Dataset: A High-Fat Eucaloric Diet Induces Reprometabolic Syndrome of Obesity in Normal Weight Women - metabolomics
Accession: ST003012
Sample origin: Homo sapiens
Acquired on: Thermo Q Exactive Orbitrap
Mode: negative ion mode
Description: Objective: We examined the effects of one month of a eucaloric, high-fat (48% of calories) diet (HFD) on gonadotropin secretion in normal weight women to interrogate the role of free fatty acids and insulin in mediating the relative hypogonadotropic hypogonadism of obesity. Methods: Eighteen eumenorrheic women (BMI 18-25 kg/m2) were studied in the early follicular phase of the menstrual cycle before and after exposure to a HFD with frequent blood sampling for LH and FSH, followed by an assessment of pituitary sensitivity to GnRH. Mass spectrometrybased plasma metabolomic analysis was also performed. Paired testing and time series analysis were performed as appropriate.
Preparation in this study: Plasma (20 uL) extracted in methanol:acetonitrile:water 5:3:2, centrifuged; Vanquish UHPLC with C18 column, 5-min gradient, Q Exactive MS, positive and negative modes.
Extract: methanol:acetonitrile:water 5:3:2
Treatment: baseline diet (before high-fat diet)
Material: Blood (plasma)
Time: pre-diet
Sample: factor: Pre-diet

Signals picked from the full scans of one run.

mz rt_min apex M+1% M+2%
108.019 0.60 2.2e5 - -
73.028 0.60 2.1e5 - -
118.898 0.60 2.1e5 - -
114.018 0.60 2.0e5 - -
152.886 0.60 1.7e5 - -
143.045 0.60 1.7e5 - -
100.003 0.60 1.6e5 - -
157.011 0.60 1.5e5 - -
201.025 0.60 1.5e5 - -
73.969 0.60 1.4e5 - -
138.889 0.60 1.3e5 - -
148.051 0.60 1.2e5 - -
90.018 0.60 1.2e5 - -
65.013 0.60 1.2e5 - -
110.023 0.60 1.2e5 - -
215.936 0.60 1.1e5 - -
141.029 0.60 1.1e5 - -
82.040 0.60 1.0e5 - -
128.045 0.60 1.0e5 - -
165.004 0.60 9.6e4 - -
139.050 0.60 8.9e4 - -
443.920 0.60 8.7e4 - -
234.976 0.60 8.6e4 - -
121.013 0.60 8.5e4 - -
349.006 0.60 8.3e4 - -
213.879 0.60 8.2e4 - -
142.050 0.60 7.7e4 - -
97.003 0.60 7.6e4 - -
144.066 0.60 7.5e4 - -
189.087 0.60 7.1e4 - -
150.066 0.60 6.7e4 - -
293.992 0.60 6.3e4 - -
126.018 0.60 6.1e4 - -
132.056 0.60 6.1e4 - -
112.003 0.60 6.1e4 - -
693.005 0.60 6.0e4 - -
151.050 0.60 5.9e4 - -
127.039 0.60 5.7e4 - -
142.025 0.60 4.3e4 - -
126.055 0.60 4.1e4 - -
178.061 0.60 3.5e4 - -
321.966 0.60 4.0e5 - -
181.036 0.60 3.5e5 - -
181.050 0.60 3.1e5 - -
162.893 0.60 2.9e5 - -
159.893 0.60 2.0e5 - -
160.892 0.60 1.9e5 - -
156.894 0.60 1.8e5 - -
144.011 0.60 1.7e5 - -
74.960 0.60 1.7e5 - -
194.045 0.60 1.7e5 - -
143.914 0.60 1.5e5 - -
76.969 0.60 1.5e5 - -
158.892 0.60 1.3e5 - -
105.959 0.60 1.2e5 - -
161.893 0.60 1.2e5 - -
323.963 0.60 1.1e5 - -
76.957 0.60 7.9e4 - -
318.015 0.60 6.1e4 - -
172.957 0.61 3.5e5 - -
194.905 0.61 3.0e5 - -
331.995 0.61 1.6e5 - -
260.999 0.61 1.3e5 - -
383.967 0.61 9.0e4 - -
154.946 0.61 5.1e4 - -
195.905 0.61 4.9e4 - -
151.984 0.61 2.8e4 - -
95.979 0.62 1.3e5 - -
150.022 0.62 5.5e4 - -
234.872 0.62 3.2e4 - -
121.028 0.62 3.3e5 - -
203.020 0.63 3.4e5 - -
188.002 0.63 7.5e4 - -
181.965 0.63 7.2e4 - -
411.004 0.63 5.9e4 - -
274.141 0.63 5.4e4 - -
230.992 0.63 4.8e4 - -
114.038 0.63 2.5e4 - -
167.043 0.63 3.3e5 - -
146.058 0.63 2.7e5 - -
213.049 0.63 2.0e5 - -
243.039 0.63 1.7e5 - -
292.059 0.63 1.0e5 - -
265.021 0.63 8.0e4 - -
377.061 0.63 5.0e4 - -
148.060 0.63 3.4e4 - -
418.043 0.63 2.5e4 - -
287.994 0.63 2.3e4 - -
253.032 0.63 2.2e4 - -
313.113 0.64 3.8e5 - -
254.088 0.64 3.8e5 - -
311.110 0.64 3.4e5 16 -
304.071 0.64 3.2e5 - -
175.024 0.64 3.0e5 - -
323.110 0.64 3.0e5 - -
120.011 0.64 2.6e5 - -
213.017 0.64 2.3e5 - -
130.050 0.64 2.0e5 - -
300.076 0.64 1.5e5 - -
141.018 0.64 1.3e5 - -
247.023 0.64 1.3e5 - -
299.098 0.64 1.1e5 - -
347.107 0.64 9.8e4 - -
83.012 0.64 8.6e4 - -
355.136 0.64 5.7e4 - -
320.158 0.64 5.5e4 - -
461.085 0.64 5.2e4 - -
249.020 0.64 4.4e4 - -
493.073 0.64 4.2e4 - -
261.979 0.64 4.0e4 - -
186.038 0.64 3.5e4 - -
282.083 0.64 2.6e4 - -
147.040 0.64 2.2e4 - -
223.046 0.65 3.8e5 - -
85.028 0.65 3.6e5 - -
466.053 0.65 3.6e5 18 -
269.088 0.65 3.5e5 - -
159.029 0.65 2.9e5 - -
117.018 0.65 2.5e5 - -
95.012 0.65 2.2e5 - -
125.023 0.65 2.1e5 - -
193.035 0.65 1.8e5 - -
99.007 0.65 1.1e5 - -
344.075 0.65 9.6e4 - -
357.104 0.65 9.4e4 - -
434.107 0.65 9.0e4 - -
237.061 0.65 8.6e4 - -
310.115 0.65 8.2e4 - -
222.062 0.65 7.5e4 - -
254.044 0.65 7.4e4 - -
271.067 0.65 7.0e4 - -
218.067 0.65 6.3e4 - -
99.044 0.65 6.0e4 - -
168.066 0.65 5.9e4 - -
353.061 0.65 5.4e4 - -
296.992 0.65 5.0e4 - -
342.140 0.65 5.0e4 - -
302.101 0.65 4.2e4 - -
488.035 0.65 4.0e4 - -
358.115 0.65 2.7e5 - -
201.038 0.65 8.0e4 - -
307.115 0.65 7.4e4 - -
97.028 0.65 7.1e4 - -
282.120 0.65 6.6e4 - -
226.057 0.65 5.7e4 - -
242.052 0.65 4.0e4 - -
253.056 0.65 2.9e4 - -
310.126 0.66 2.6e5 - -
102.055 0.66 2.1e5 - -
151.060 0.66 1.4e5 - -
381.102 0.66 9.5e4 - -
157.036 0.66 6.4e4 - -
261.059 0.66 5.9e4 - -
341.109 0.66 4.6e4 - -
247.044 0.66 3.8e4 - -
367.106 0.66 4.2e5 13 -
196.074 0.66 9.8e4 - -
306.167 0.66 9.1e4 - -
366.109 0.66 9.0e4 - -
340.161 0.66 8.2e4 - -
162.076 0.66 8.2e4 - -
109.028 0.66 7.2e4 - -
331.104 0.66 7.2e4 - -
176.092 0.66 6.2e4 - -
321.081 0.66 5.2e4 - -
207.051 0.66 3.3e4 - -
200.053 0.66 3.0e4 - -
206.103 0.67 3.4e5 - -
199.037 0.67 1.9e5 - -
220.119 0.67 1.9e5 17 -
153.016 0.67 1.4e5 - -
222.098 0.67 5.9e4 - -
139.000 0.67 5.7e4 - -
132.065 0.67 4.8e4 - -
227.104 0.67 3.3e4 - -
245.028 0.67 2.5e4 - -
146.081 0.67 3.9e5 - -
151.025 0.67 2.2e5 - -
93.033 0.67 1.1e5 - -
145.086 0.67 6.1e4 - -
153.029 0.67 4.7e4 - -
127.075 0.67 2.8e4 - -
128.070 0.68 3.7e5 - -
197.067 0.68 3.6e5 9 -
279.039 0.68 1.8e5 - -
310.151 0.68 1.6e5 - -
171.102 0.68 1.5e5 - -
157.086 0.68 1.4e5 - -
159.102 0.68 1.4e5 - -
202.048 0.68 1.1e5 - -
238.025 0.68 1.1e5 - -
143.070 0.68 9.4e4 - -
241.999 0.68 7.5e4 - -
248.054 0.68 7.5e4 - -
194.045 0.68 6.5e4 - -
334.126 0.68 6.0e4 - -
150.038 0.68 5.0e4 - -
198.075 0.68 4.9e4 - -
169.086 0.68 4.1e4 - -
144.065 0.68 4.0e4 - -
144.029 0.68 3.7e4 - -
155.070 0.68 3.5e4 - -
509.094 0.68 3.4e4 - -
234.976 0.68 3.2e4 - -
164.038 0.68 3.0e4 - -
156.065 0.68 2.9e4 - -
171.077 0.68 2.8e4 - -
129.066 0.68 2.7e4 - -
135.044 0.68 2.6e4 - -
176.993 0.68 2.4e4 - -
98.043 0.68 2.4e4 - -
187.097 0.68 2.4e4 - -
284.980 0.68 2.0e4 - -
115.075 0.69 3.0e5 8 -
100.932 0.69 2.6e5 - -
346.011 0.69 1.8e5 - -
283.994 0.69 1.7e5 - -
321.966 0.69 1.3e5 - -
304.000 0.69 1.2e5 - -
171.047 0.69 1.0e5 - -
285.002 0.69 9.9e4 23 -
116.971 0.69 9.5e4 - -
171.946 0.69 6.4e4 - -
134.046 0.69 5.6e4 - -
205.052 0.69 4.8e4 - -
161.099 0.69 4.3e4 - -
149.060 0.69 4.1e4 - -
128.971 0.69 4.1e4 - -
463.094 0.69 3.6e4 - -
152.886 0.69 3.3e4 - -
118.968 0.69 3.1e4 - -
546.040 0.69 2.9e4 - -
183.027 0.69 2.8e4 - -
330.034 0.69 2.6e4 - -
171.138 0.69 2.6e4 - -
125.071 0.69 2.5e4 - -
92.973 0.69 1.9e4 - -
381.978 0.69 1.7e5 - -
403.926 0.69 4.5e4 - -
237.015 0.69 4.3e4 - -
174.886 0.69 3.0e4 - -
144.915 0.69 2.8e4 - -
141.016 0.70 3.8e5 - -
130.943 0.70 3.1e5 - -
143.915 0.70 2.6e5 - -
164.895 0.70 1.1e5 - -
150.889 0.70 9.9e4 - -
283.030 0.70 9.0e4 - -
160.935 0.70 8.5e4 - -
313.053 0.70 7.6e4 - -
154.927 0.70 4.8e4 - -
142.995 0.70 4.7e4 - -
134.896 0.70 4.5e4 - -
159.938 0.70 3.4e4 - -
131.943 0.70 3.1e4 - -
215.010 0.70 3.0e4 - -
178.972 0.70 3.0e4 - -
79.029 0.70 2.9e4 - -
201.025 0.70 2.5e4 - -
350.002 0.70 2.1e4 - -
76.957 0.70 2.0e4 - -
96.055 0.70 1.8e4 - -
108.995 0.70 3.1e5 - -
85.039 0.70 1.6e5 - -
99.005 0.70 1.3e5 - -
96.976 0.70 1.0e5 - -
137.891 0.70 7.0e4 - -
92.927 0.70 5.8e4 - -
105.044 0.70 5.4e4 - -
160.061 0.70 3.9e4 - -
138.986 0.70 3.3e4 - -
96.983 0.70 3.1e4 - -
122.024 0.70 3.0e4 - -
325.982 0.70 2.9e4 - -
144.974 0.70 2.7e4 - -
146.024 0.70 2.3e4 - -
98.955 0.70 2.2e4 - -
132.945 0.70 2.2e4 - -
138.889 0.70 1.8e4 - -
94.040 0.70 1.8e4 - -
187.010 0.71 3.4e4 - -
316.890 0.71 2.5e4 - -
109.994 0.71 2.0e4 - -
155.058 0.71 1.8e4 - -
198.954 0.72 3.8e4 - -
383.988 0.72 2.4e4 - -
369.983 0.72 1.5e4 - -
330.919 0.72 1.4e4 - -
122.032 0.72 1.2e4 - -
74.960 0.73 5.3e4 - -
118.950 0.73 2.4e4 - -
145.051 0.73 1.5e4 - -
276.932 0.73 1.5e4 - -
216.853 0.75 1.6e5 - -
176.043 0.75 9.1e4 - -
148.988 0.75 4.8e4 - -
212.020 0.75 4.5e4 - -
217.854 0.75 4.0e4 - -
186.973 0.75 3.4e4 - -
133.922 0.75 2.7e4 - -
222.976 0.75 2.6e4 - -
168.910 0.75 2.5e4 - -
461.965 0.75 2.0e4 - -
258.922 0.75 1.6e4 - -
213.879 0.75 1.5e4 - -
184.072 0.75 1.4e4 - -
210.921 0.75 1.4e4 - -
166.957 0.75 1.3e4 - -
100.925 0.75 1.3e4 - -
130.928 0.75 1.2e4 - -
136.897 0.75 1.2e4 - -
195.905 0.76 2.5e5 8 -
132.922 0.76 2.0e5 - -
192.911 0.76 7.8e4 - -
169.908 0.76 2.4e4 - -
152.970 0.76 2.1e4 - -
168.077 0.76 1.9e4 - -
180.965 0.76 1.9e4 - -
200.858 0.76 1.8e4 - -
214.859 0.76 1.7e4 - -
176.894 0.76 1.4e4 - -
130.982 0.76 1.3e4 - -
187.097 0.76 1.2e4 - -
196.902 0.78 4.8e4 - -
294.831 0.78 4.2e4 29 -
210.901 0.78 2.2e4 - -
96.976 0.79 1.1e5 - -
174.946 0.82 9.0e4 - -
242.873 0.82 3.5e4 - -
226.075 0.82 3.2e4 - -
196.885 0.82 2.4e4 - -
198.074 0.83 4.1e4 - -
239.871 0.83 3.0e4 - -
158.978 0.83 2.6e4 - -
170.079 0.83 2.0e4 - -
161.011 0.83 1.8e4 - -
197.067 0.83 1.5e4 - -
130.956 0.84 4.5e4 - -
135.030 0.84 2.8e4 - -
236.870 0.85 3.1e4 - -
340.796 0.85 1.6e4 - -
214.939 0.86 1.5e4 - -
116.961 0.86 2.0e4 - -
237.871 0.89 5.0e4 - -
94.976 0.89 2.4e4 - -
96.976 0.89 1.1e5 - -
212.002 0.89 1.1e5 - -
238.870 0.89 5.2e4 - -
234.872 0.89 4.3e4 - -
208.961 0.89 3.0e4 - -
154.935 0.89 2.4e4 - -
172.993 0.89 2.3e4 - -
207.942 0.89 1.9e4 - -
128.979 0.90 1.2e4 - -
188.971 0.92 1.7e4 - -
96.976 0.93 1.1e5 - -
174.055 0.93 2.9e4 - -
118.950 0.94 1.1e4 - -
153.018 0.99 3.5e4 - -
116.931 0.99 3.3e4 - -
94.976 0.99 2.4e4 - -
166.025 0.99 1.3e4 - -
109.003 1.03 2.2e4 - -
85.003 1.04 3.8e5 - -
76.969 1.04 2.3e5 - -
141.985 1.04 4.9e4 - -
144.922 1.04 4.7e4 - -
142.982 1.04 3.7e4 - -
80.024 1.04 2.5e4 - -
106.013 1.04 2.3e4 - -
108.027 1.04 1.8e4 - -
136.935 1.04 1.5e4 - -
92.964 1.04 1.4e4 - -
177.041 1.04 1.4e4 - -
157.005 1.04 1.3e4 - -
159.102 1.04 1.1e4 - -
114.933 1.05 3.4e5 - -
84.008 1.05 2.4e5 - -
95.979 1.05 2.0e5 - -
174.954 1.05 1.5e5 - -
218.963 1.05 1.4e5 - -
96.976 1.05 1.4e5 - -
100.003 1.05 1.1e5 - -
88.003 1.05 1.1e5 - -
138.030 1.05 8.2e4 - -
203.001 1.05 8.2e4 - -
90.018 1.05 8.1e4 - -
165.041 1.05 7.4e4 - -
115.014 1.05 6.7e4 - -
243.909 1.05 6.2e4 - -
93.008 1.05 6.1e4 - -
151.050 1.05 4.8e4 - -
112.003 1.05 4.7e4 - -
170.056 1.05 4.4e4 - -
158.938 1.05 3.9e4 - -
156.040 1.05 3.6e4 - -
160.938 1.05 3.4e4 - -
137.046 1.05 3.3e4 - -
257.925 1.05 3.3e4 - -
94.028 1.05 3.2e4 - -
